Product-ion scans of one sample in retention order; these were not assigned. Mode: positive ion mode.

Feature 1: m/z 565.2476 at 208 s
59.0644|71
215.1431|42
223.0490|93
223.0622|14
279.1125|159
335.1770|17
362.2807|36
366.2188|73
397.0853|76
425.3242|547
449.1365|101
449.2868|101
449.3370|707
453.1242|41
453.1322|81
509.1821|363
565.2522|1000

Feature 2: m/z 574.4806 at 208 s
147.1093|59
277.2139|260
279.1147|121
279.2297|191
335.1758|59
377.0884|63
397.0572|64
425.3205|225
449.1223|120
449.3332|607
473.3571|88
509.1908|325
511.4378|55
515.3121|124
521.4395|148
539.4385|75
556.4456|57
557.4548|757
565.2443|571
565.3947|58
565.4183|106
574.4785|1000

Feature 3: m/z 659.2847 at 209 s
219.1734|124
361.2329|10
568.3047|8
574.4583|8
574.4789|12
581.2407|19
581.2774|44
582.4045|8
637.3268|302
637.4155|40
641.3207|26
641.4387|87
641.4619|18
641.4937|22
641.5306|14
657.1940|13
659.2870|1000

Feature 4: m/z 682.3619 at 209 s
119.0842|9
219.1741|10
237.1657|10
353.1863|12
531.2717|14
581.2863|23
637.3099|57
637.3405|150
641.4272|15
641.4637|13
659.2967|435
659.3961|19
659.4373|19
659.4995|9
665.3508|14
677.2927|16
682.3623|1000

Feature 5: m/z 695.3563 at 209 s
59.0622|87
353.1891|9
531.2775|10
580.5385|19
581.2625|10
581.2856|7
635.4539|18
637.3126|22
637.3444|92
641.4396|8
659.2988|101
665.3422|16
677.3013|11
682.3653|348
682.4489|11
695.3591|1000

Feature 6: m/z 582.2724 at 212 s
165.0900|59
223.0512|93
279.1161|183
391.2848|94
391.3583|198
397.1955|84
413.2722|96
429.3646|114
436.3459|64
453.1210|166
463.3642|68
475.2965|86
492.4117|76
509.1835|252
532.2772|490
541.4568|159
559.4681|168
565.2432|1000
577.3370|584
577.4475|106
577.4832|326
582.2731|233

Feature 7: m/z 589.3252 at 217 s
59.0625|198
119.0885|10
263.1288|19
277.2177|12
279.2324|28
364.1898|8
397.2021|76
411.1812|35
434.1906|9
478.4022|16
523.4363|9
529.3060|12
531.2715|365
541.4655|29
558.4293|10
559.4645|126
576.0663|10
576.3127|46
576.3338|202
576.4030|60
576.4863|159
589.3245|1000

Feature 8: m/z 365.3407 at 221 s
81.0731|27
109.1009|80
180.0314|34
222.1239|24
235.0365|32
278.0125|37
298.3103|1000
343.1888|78
343.2811|64
343.3705|35

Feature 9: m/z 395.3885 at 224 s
195.1177|28
267.2674|164
274.9707|28
285.2776|35
292.9783|38
341.3042|1000
359.3125|502
359.3673|34
376.2627|35
376.3423|38
395.3856|52

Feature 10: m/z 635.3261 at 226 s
163.1103|32
219.1727|55
271.2044|24
279.1140|23
301.1409|63
335.1779|28
361.0936|31
413.2647|1000
467.1384|78
523.2005|157
579.2643|233
635.3236|860

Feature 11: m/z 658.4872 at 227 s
133.0653|29
177.0904|343
219.1734|19
279.1161|18
309.1772|8
335.1781|10
361.1027|24
413.2664|57
459.2610|36
467.1328|45
523.1990|67
579.2594|103
598.4176|29
617.1760|19
635.3232|386
635.3808|15
635.4541|18
635.5338|33
652.3651|12
658.4850|1000

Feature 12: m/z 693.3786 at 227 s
59.0620|83
177.0907|77
459.2556|34
579.2618|16
635.3259|85
658.3127|333
658.4878|558
693.3759|1000

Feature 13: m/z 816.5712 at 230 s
184.0727|140
185.0756|6
401.3403|14
716.4828|8
780.5515|8
798.5604|159
816.5718|1000

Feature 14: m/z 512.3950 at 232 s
133.0646|57
133.0858|55
177.0902|508
322.3481|145
327.1805|115
327.1999|176
340.3591|62
361.3143|59
379.3549|155
389.3412|57
407.3538|68
421.3676|333
431.3530|68
434.2950|106
449.3591|178
467.3707|219
476.3469|94
477.3569|122
477.3948|63
494.3596|562
495.3668|276
512.3996|1000

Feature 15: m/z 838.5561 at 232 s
184.0730|117
627.4594|22
655.4892|16
740.4865|9
751.4501|27
778.3862|9
779.4838|25
780.5089|7
802.5363|7
810.4370|6
810.5229|141
810.5898|17
820.5446|70
835.8640|10
838.5568|1000

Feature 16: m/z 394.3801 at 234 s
59.0625|1000
89.0599|21
133.0860|34
149.0228|60
150.0266|98
151.0282|129
152.0298|66
169.0392|32
195.1224|62
281.1721|34
319.2980|22
336.3243|29
336.3340|26
349.3298|39
358.3077|65
374.2756|24
377.3296|99
381.2204|33
381.2951|85
381.3837|464
381.4130|40
394.3771|192

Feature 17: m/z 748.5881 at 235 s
184.0722|26
358.3059|133
413.2641|1000
564.4355|591
748.5788|205

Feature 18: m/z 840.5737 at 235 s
184.0723|158
185.0741|9
358.3077|30
413.2644|238
449.3362|6
450.3549|16
564.4361|32
736.3629|6
740.5050|7
748.4813|21
748.5788|47
804.5491|21
822.5608|143
837.8641|9
840.5685|1000

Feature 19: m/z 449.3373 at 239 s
59.0625|594
301.1410|70
413.2665|1000
449.3379|360

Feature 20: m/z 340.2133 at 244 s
128.0522|306
160.0238|53
162.0396|57
312.3258|1000
323.2086|24
340.2128|955

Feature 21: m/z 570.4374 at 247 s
121.0290|42
133.0649|27
149.0239|1000
167.0341|32
177.0908|334
371.2071|55
489.4641|81
517.4641|73
535.4719|68
553.4807|69
570.4349|503

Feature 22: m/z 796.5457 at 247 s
177.0899|25
184.0728|211
413.2621|13
489.4676|12
517.4608|11
535.4709|12
553.4896|13
570.4318|71
613.4780|17
737.4699|34
778.5354|456
796.5438|1000

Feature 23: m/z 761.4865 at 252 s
179.1064|37
219.1745|854
688.3935|35
701.4001|20
744.4583|90
761.4835|1000

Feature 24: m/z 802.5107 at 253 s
59.0621|57
179.1061|13
184.0733|157
219.1741|252
392.2968|12
393.2880|18
394.2880|12
413.2681|38
619.4355|15
619.4792|15
632.3410|17
688.3946|18
742.5396|17
743.4279|11
744.4638|43
761.3779|17
761.4849|503
761.5782|87
784.5762|178
785.4914|18
799.9924|19
802.5137|1000

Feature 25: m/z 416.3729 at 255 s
57.0721|8
128.9543|13
135.0826|19
147.0649|18
184.0753|51
259.1909|11
299.1614|14
319.2823|20
333.1528|45
336.3259|10
343.1268|10
357.3156|10
370.2209|11
371.3125|85
381.2299|11
381.3100|32
381.3289|14
398.3003|14
399.2426|39
399.3283|152
399.3529|36
416.3727|1000

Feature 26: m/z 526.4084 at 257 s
133.0652|79
174.1481|73
177.0900|531
297.2781|182
327.1790|159
412.3759|22
430.2349|22
430.3889|1000
526.4105|496

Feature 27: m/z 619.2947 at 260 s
117.0109|14
228.2683|11
249.0277|5
305.0905|7
321.2380|6
339.2519|7
361.1573|20
417.2186|18
425.1230|9
451.0982|6
507.1701|9
533.2175|25
563.2300|52
589.2813|154
617.3051|8
619.2929|1000

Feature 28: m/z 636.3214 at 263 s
165.0914|42
533.2181|26
544.1019|31
544.4362|151
563.2277|33
589.2823|127
619.2925|1000
636.3163|110

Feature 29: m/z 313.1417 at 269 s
91.0543|1000
149.0224|955
191.0841|202
205.0901|209
211.1042|212
226.9905|165
239.0719|169
313.1462|568

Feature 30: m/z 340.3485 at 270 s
135.1153|26
149.1320|33
212.2005|27
219.2096|22
226.2174|24
247.2424|20
254.2451|20
282.2786|27
296.3326|36
303.3046|178
305.3087|35
321.3146|212
323.3213|94
338.3417|1000
340.3480|632

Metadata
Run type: pooled QC
Data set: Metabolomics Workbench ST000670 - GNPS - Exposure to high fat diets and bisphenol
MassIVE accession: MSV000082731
